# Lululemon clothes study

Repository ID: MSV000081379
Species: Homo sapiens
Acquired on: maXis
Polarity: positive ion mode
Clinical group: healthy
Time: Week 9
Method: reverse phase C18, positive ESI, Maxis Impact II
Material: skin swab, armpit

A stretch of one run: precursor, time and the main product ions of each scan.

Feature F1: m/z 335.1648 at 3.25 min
93.069   68.6 | 95.089   64.7 | 116.013   68.6 | 169.057   64.7 | 182.055   76.5 | 215.064   70.6 | 242.125   96.1 | 318.144   100.0 | 333.206   64.7 | 333.255   72.5

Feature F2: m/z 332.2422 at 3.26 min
85.027   8.8 | 135.116   9.8 | 136.086   6.3 | 154.127   7.1 | 171.141   14.9 | 182.050   6.3 | 255.156   6.5 | 299.147   8.3 | 309.121   6.5 | 332.244   100.0

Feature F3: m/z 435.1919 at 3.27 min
133.062   32.0 | 139.048   45.1 | 149.062   36.9 | 181.053   62.3 | 191.105   34.4 | 225.126   34.4 | 225.148   46.7 | 233.081   100.0 | 239.112   37.7 | 417.159   41.8

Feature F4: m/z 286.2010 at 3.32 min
130.084   19.5 | 138.134   17.4 | 179.082   20.0 | 184.162   27.2 | 203.126   16.9 | 234.994   19.0 | 252.090   16.9 | 267.125   17.4 | 267.156   16.9 | 286.198   100.0

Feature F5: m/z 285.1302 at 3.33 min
138.101   12.3 | 139.116   12.3 | 141.129   13.1 | 160.999   11.9 | 184.168   14.9 | 191.107   22.4 | 210.095   12.3 | 230.174   11.9 | 231.033   12.7 | 285.129   100.0

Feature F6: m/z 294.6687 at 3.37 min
99.078   44.8 | 116.016   45.7 | 144.013   59.0 | 162.022   76.2 | 179.049   100.0 | 241.143   57.1 | 259.157   66.7 | 278.156   48.6 | 293.105   45.7 | 293.153   80.0

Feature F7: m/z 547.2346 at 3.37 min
101.071   24.2 | 105.068   23.6 | 107.088   24.8 | 163.082   26.1 | 297.194   24.8 | 320.195   29.2 | 337.121   30.4 | 459.682   23.0 | 494.528   25.5 | 547.236   100.0

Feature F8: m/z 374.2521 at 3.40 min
95.076   14.7 | 112.043   16.1 | 125.086   16.1 | 135.103   14.7 | 137.041   21.0 | 184.075   14.7 | 202.122   17.9 | 334.689   15.6 | 341.185   14.7 | 374.254   100.0

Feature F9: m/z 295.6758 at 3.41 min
85.030   38.5 | 99.083   20.5 | 109.101   47.0 | 116.020   49.5 | 144.105   26.5 | 162.022   100.0 | 179.050   21.5 | 207.159   30.5 | 209.081   21.5 | 211.133   22.0

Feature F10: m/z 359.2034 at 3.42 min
88.042   10.1 | 125.059   9.8 | 163.075   16.7 | 233.118   11.8 | 257.091   10.1 | 304.795   10.3 | 309.198   10.3 | 317.155   13.2 | 348.074   11.8 | 359.205   100.0

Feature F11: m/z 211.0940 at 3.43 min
105.033   18.2 | 120.089   21.6 | 123.080   25.0 | 137.099   25.0 | 147.118   18.2 | 149.061   21.6 | 175.070   21.6 | 183.080   23.6 | 195.104   18.2 | 211.093   100.0

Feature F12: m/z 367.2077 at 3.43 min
145.103   14.3 | 179.058   14.0 | 184.069   16.3 | 225.131   17.1 | 230.050   19.0 | 251.122   33.7 | 252.125   24.0 | 291.165   17.4 | 365.192   30.2 | 367.210   100.0

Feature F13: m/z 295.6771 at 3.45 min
129.075   37.3 | 135.080   46.4 | 162.023   100.0 | 165.049   36.4 | 167.154   38.2 | 179.045   42.7 | 207.159   39.1 | 225.074   32.7 | 257.133   35.4 | 279.148   38.2

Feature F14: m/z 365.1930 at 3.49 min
167.067   18.1 | 171.109   16.3 | 223.096   16.7 | 249.087   17.7 | 249.118   17.2 | 317.217   19.1 | 345.193   18.1 | 349.205   18.1 | 363.181   34.4 | 365.193   100.0

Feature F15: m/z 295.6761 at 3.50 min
99.081   60.3 | 116.020   31.0 | 144.013   34.9 | 144.108   31.0 | 161.991   40.5 | 162.022   100.0 | 179.054   37.3 | 195.106   31.7 | 207.158   80.2 | 255.160   39.7

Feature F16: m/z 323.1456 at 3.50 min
99.043   17.4 | 151.077   20.0 | 153.088   16.3 | 169.091   15.8 | 172.103   17.9 | 253.078   18.9 | 276.124   17.4 | 285.074   16.8 | 307.189   29.5 | 323.147   100.0

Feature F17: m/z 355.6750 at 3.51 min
104.107   34.6 | 137.083   8.9 | 184.073   100.0 | 185.076   9.5 | 238.123   8.7 | 243.076   10.6 | 247.115   9.1 | 299.128   12.7 | 300.127   9.3 | 300.251   9.3

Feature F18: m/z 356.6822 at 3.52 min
86.099   8.4 | 104.105   22.7 | 131.092   9.8 | 147.081   10.0 | 169.070   11.4 | 184.074   100.0 | 185.078   14.3 | 256.134   8.4 | 256.230   10.6 | 356.685   12.7

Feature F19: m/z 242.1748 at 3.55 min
84.080   16.9 | 105.068   19.8 | 115.041   15.8 | 125.061   14.1 | 127.094   16.9 | 143.112   16.9 | 166.961   20.3 | 207.139   16.9 | 224.055   15.3 | 242.173   100.0

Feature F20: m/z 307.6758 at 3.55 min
95.067   86.4 | 107.076   81.8 | 113.970   100.0 | 116.071   100.0 | 139.114   81.8 | 171.127   97.7 | 229.118   88.7 | 230.119   93.2 | 245.159   86.4 | 262.140   90.9

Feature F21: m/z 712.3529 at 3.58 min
104.107   17.9 | 181.051   6.2 | 184.074   84.5 | 257.088   6.8 | 383.202   6.8 | 425.182   7.5 | 509.281   6.2 | 596.232   8.0 | 710.340   9.6 | 712.363   100.0

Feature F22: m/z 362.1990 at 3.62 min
121.102   11.2 | 139.113   11.2 | 155.111   11.8 | 177.164   14.4 | 205.160   39.8 | 223.167   77.5 | 224.179   17.4 | 241.181   97.9 | 344.192   13.4 | 362.200   100.0

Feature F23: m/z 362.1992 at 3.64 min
85.025   28.7 | 99.081   38.5 | 173.021   33.6 | 205.156   66.4 | 206.172   36.1 | 223.171   91.0 | 241.178   86.9 | 242.183   38.5 | 281.191   30.3 | 362.202   100.0

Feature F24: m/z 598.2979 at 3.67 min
167.070   20.1 | 173.140   9.6 | 184.073   100.0 | 215.131   9.2 | 276.094   7.8 | 353.196   9.2 | 409.063   8.5 | 596.243   9.6 | 596.302   11.2 | 598.299   71.6

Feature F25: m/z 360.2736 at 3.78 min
83.082   10.1 | 85.029   14.7 | 104.108   13.6 | 140.100   10.4 | 155.073   9.8 | 162.020   15.0 | 184.072   23.4 | 283.189   12.8 | 340.154   10.1 | 360.275   100.0

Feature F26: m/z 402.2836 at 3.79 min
85.030   8.1 | 133.104   7.8 | 147.123   6.8 | 153.090   6.2 | 163.149   9.7 | 177.134   6.7 | 307.191   11.2 | 386.198   6.4 | 400.268   10.9 | 402.286   100.0

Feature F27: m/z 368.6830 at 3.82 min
76.024   22.3 | 81.035   22.8 | 95.084   21.8 | 104.108   67.8 | 162.023   37.6 | 176.078   21.8 | 183.102   21.3 | 184.074   100.0 | 225.116   21.3 | 368.686   44.1

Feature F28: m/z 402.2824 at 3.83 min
85.029   9.9 | 145.052   8.5 | 163.147   17.9 | 213.110   11.9 | 231.123   14.6 | 367.219   11.0 | 385.239   15.2 | 387.201   12.1 | 400.269   54.3 | 402.285   100.0

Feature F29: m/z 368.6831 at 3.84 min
97.064   17.7 | 104.109   47.7 | 107.084   18.1 | 159.122   17.7 | 169.100   30.0 | 179.050   16.5 | 183.098   16.9 | 184.073   100.0 | 253.195   58.8 | 368.680   17.3

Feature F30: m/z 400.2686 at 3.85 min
103.077   9.6 | 125.061   5.8 | 147.101   13.8 | 159.079   5.8 | 179.145   6.0 | 323.187   6.3 | 363.254   7.4 | 384.656   7.0 | 398.275   20.4 | 400.270   100.0

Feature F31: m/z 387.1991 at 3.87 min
213.161   12.5 | 253.195   100.0 | 254.197   16.1 | 271.205   12.5 | 323.092   11.3 | 351.173   23.0 | 357.129   20.9 | 367.242   14.6 | 385.250   12.8 | 387.201   23.0

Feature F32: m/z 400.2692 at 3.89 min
175.104   35.1 | 209.159   35.1 | 243.124   66.0 | 245.254   38.3 | 246.153   39.4 | 381.234   62.7 | 385.220   48.9 | 398.272   100.0 | 398.282   62.7 | 400.270   78.7

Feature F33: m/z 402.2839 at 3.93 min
145.050   10.6 | 205.156   7.8 | 223.170   7.0 | 243.122   6.2 | 267.157   5.2 | 308.232   5.0 | 310.183   5.0 | 385.226   8.4 | 387.213   7.8 | 402.285   100.0

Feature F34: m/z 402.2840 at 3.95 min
184.068   14.8 | 189.089   17.6 | 196.106   15.2 | 210.119   18.6 | 275.202   15.2 | 342.203   16.2 | 347.222   18.6 | 367.246   20.9 | 383.251   18.1 | 402.286   100.0

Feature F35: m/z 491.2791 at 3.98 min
99.050   10.6 | 151.143   10.6 | 175.109   10.6 | 342.177   12.2 | 364.230   12.8 | 413.717   10.6 | 433.241   13.4 | 455.265   11.8 | 489.229   13.4 | 491.285   100.0

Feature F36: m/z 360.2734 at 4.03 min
122.112   10.2 | 163.149   11.5 | 164.151   13.3 | 181.124   11.1 | 181.160   14.6 | 283.189   13.0 | 297.155   11.1 | 341.209   10.8 | 358.257   20.1 | 360.275   100.0

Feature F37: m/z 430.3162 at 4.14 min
85.028   10.9 | 99.083   6.1 | 145.050   9.9 | 203.177   5.4 | 227.125   6.5 | 245.140   4.8 | 255.209   7.1 | 428.240   8.0 | 428.300   100.0 | 430.316   52.3

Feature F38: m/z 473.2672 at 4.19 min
102.093   23.9 | 163.110   27.7 | 179.046   26.0 | 259.207   28.4 | 277.219   26.6 | 287.142   18.7 | 296.243   20.8 | 359.165   19.0 | 471.305   34.9 | 473.268   100.0

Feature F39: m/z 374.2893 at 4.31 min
125.099   10.3 | 169.086   8.4 | 195.172   12.7 | 200.167   13.2 | 217.140   9.7 | 255.209   8.6 | 294.144   11.1 | 295.224   8.6 | 311.191   15.7 | 374.290   100.0

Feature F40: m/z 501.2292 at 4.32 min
97.063   15.7 | 109.102   16.9 | 119.084   17.8 | 121.101   16.1 | 189.120   17.8 | 285.218   16.1 | 303.230   43.0 | 318.225   16.1 | 499.285   81.4 | 501.235   100.0

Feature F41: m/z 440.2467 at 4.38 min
99.081   36.1 | 173.140   28.6 | 184.073   26.3 | 198.091   27.1 | 283.218   26.3 | 319.223   34.6 | 328.149   33.1 | 423.264   27.8 | 438.254   33.1 | 440.247   100.0

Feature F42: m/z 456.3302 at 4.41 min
84.047   12.9 | 121.102   12.5 | 155.105   13.7 | 157.056   13.7 | 191.069   12.9 | 287.125   12.9 | 323.078   12.9 | 353.104   15.6 | 454.319   29.7 | 456.332   100.0

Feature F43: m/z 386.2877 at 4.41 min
85.028   20.4 | 95.088   16.0 | 99.080   16.2 | 139.047   12.0 | 152.114   10.6 | 163.147   13.2 | 341.234   11.5 | 367.259   19.9 | 384.275   100.0 | 386.288   43.1

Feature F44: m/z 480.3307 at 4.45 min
144.102   7.0 | 145.050   8.2 | 153.071   7.2 | 153.095   7.0 | 250.096   7.8 | 327.197   7.8 | 464.300   8.0 | 477.250   7.2 | 477.274   7.2 | 480.331   100.0

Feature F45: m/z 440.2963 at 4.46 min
107.088   26.9 | 147.082   26.9 | 189.126   27.3 | 201.164   26.9 | 205.158   26.9 | 267.214   22.7 | 285.220   23.1 | 303.231   61.6 | 321.241   58.3 | 440.301   100.0

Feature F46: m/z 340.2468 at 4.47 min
85.029   30.9 | 95.082   32.7 | 121.113   30.9 | 147.080   34.5 | 231.048   32.7 | 232.103   32.7 | 271.114   30.9 | 283.171   34.5 | 305.247   30.9 | 340.248   100.0

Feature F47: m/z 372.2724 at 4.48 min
95.088   37.3 | 97.103   25.4 | 145.101   27.6 | 151.153   26.1 | 169.162   41.0 | 206.154   26.1 | 229.144   30.6 | 234.152   25.4 | 259.095   27.6 | 372.277   100.0

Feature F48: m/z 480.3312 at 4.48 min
111.049   78.6 | 151.116   83.3 | 165.131   80.9 | 167.087   88.1 | 187.098   80.9 | 188.157   80.9 | 195.137   78.6 | 295.104   97.6 | 463.305   95.2 | 478.370   100.0

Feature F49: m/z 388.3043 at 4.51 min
96.085   29.6 | 113.098   32.2 | 135.115   30.4 | 156.102   28.7 | 183.148   27.8 | 218.147   29.6 | 283.044   29.6 | 309.206   30.4 | 386.287   81.7 | 388.308   100.0

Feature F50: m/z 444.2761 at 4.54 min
99.081   14.5 | 133.064   18.1 | 161.130   11.5 | 173.130   20.1 | 191.144   18.3 | 267.124   12.0 | 305.247   52.4 | 323.256   41.0 | 425.250   16.8 | 444.276   100.0

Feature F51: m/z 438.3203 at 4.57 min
105.070   13.6 | 142.167   15.5 | 147.115   14.4 | 174.091   14.0 | 251.123   13.3 | 267.092   14.4 | 301.957   14.4 | 307.156   15.1 | 436.278   24.7 | 438.320   100.0

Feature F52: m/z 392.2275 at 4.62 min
113.060   100.0 | 114.064   12.4 | 115.067   5.0 | 205.126   3.3 | 259.175   3.0 | 277.134   3.3 | 341.249   3.0 | 375.192   4.2 | 376.211   3.2 | 392.228   20.4

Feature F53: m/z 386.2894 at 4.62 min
172.989   12.5 | 179.210   10.0 | 183.177   14.3 | 207.176   12.2 | 261.163   12.5 | 311.215   12.2 | 350.236   10.0 | 366.251   10.0 | 384.276   15.4 | 386.289   100.0

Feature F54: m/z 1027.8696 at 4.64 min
240.233   100.0 | 241.238   12.0 | 343.297   60.8 | 343.369   3.5 | 344.302   13.8 | 365.277   7.9 | 533.403   5.1 | 685.584   54.6 | 686.586   27.9 | 687.593   5.4

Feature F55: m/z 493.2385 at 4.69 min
83.048   22.0 | 228.143   18.5 | 249.107   22.0 | 269.140   19.5 | 277.224   19.0 | 288.196   18.5 | 299.154   23.1 | 303.197   18.5 | 491.267   37.9 | 493.242   100.0

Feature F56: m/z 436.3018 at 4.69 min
93.068   11.8 | 95.090   11.2 | 97.064   12.7 | 125.097   18.0 | 161.087   11.2 | 187.111   14.0 | 226.074   12.1 | 413.190   12.7 | 434.273   17.7 | 436.307   100.0

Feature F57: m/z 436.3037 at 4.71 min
85.102   28.9 | 94.033   25.3 | 111.120   25.3 | 143.107   23.2 | 144.107   23.2 | 162.133   31.7 | 281.167   28.2 | 375.220   36.6 | 398.295   23.2 | 436.304   100.0

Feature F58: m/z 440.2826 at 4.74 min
94.032   98.1 | 129.041   30.8 | 135.085   35.5 | 172.050   30.8 | 176.096   33.6 | 414.308   36.4 | 415.306   32.7 | 422.261   47.6 | 438.326   38.3 | 440.286   100.0

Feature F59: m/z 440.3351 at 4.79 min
77.006   8.6 | 94.033   16.7 | 121.067   9.7 | 123.116   9.9 | 151.109   9.9 | 163.072   9.1 | 175.109   12.3 | 235.085   9.1 | 295.199   8.9 | 440.337   100.0

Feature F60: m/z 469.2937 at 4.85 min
201.164   47.6 | 252.163   37.1 | 397.274   52.4 | 414.302   83.9 | 415.305   59.4 | 432.309   45.5 | 450.314   35.7 | 454.296   44.1 | 467.263   39.9 | 469.294   100.0
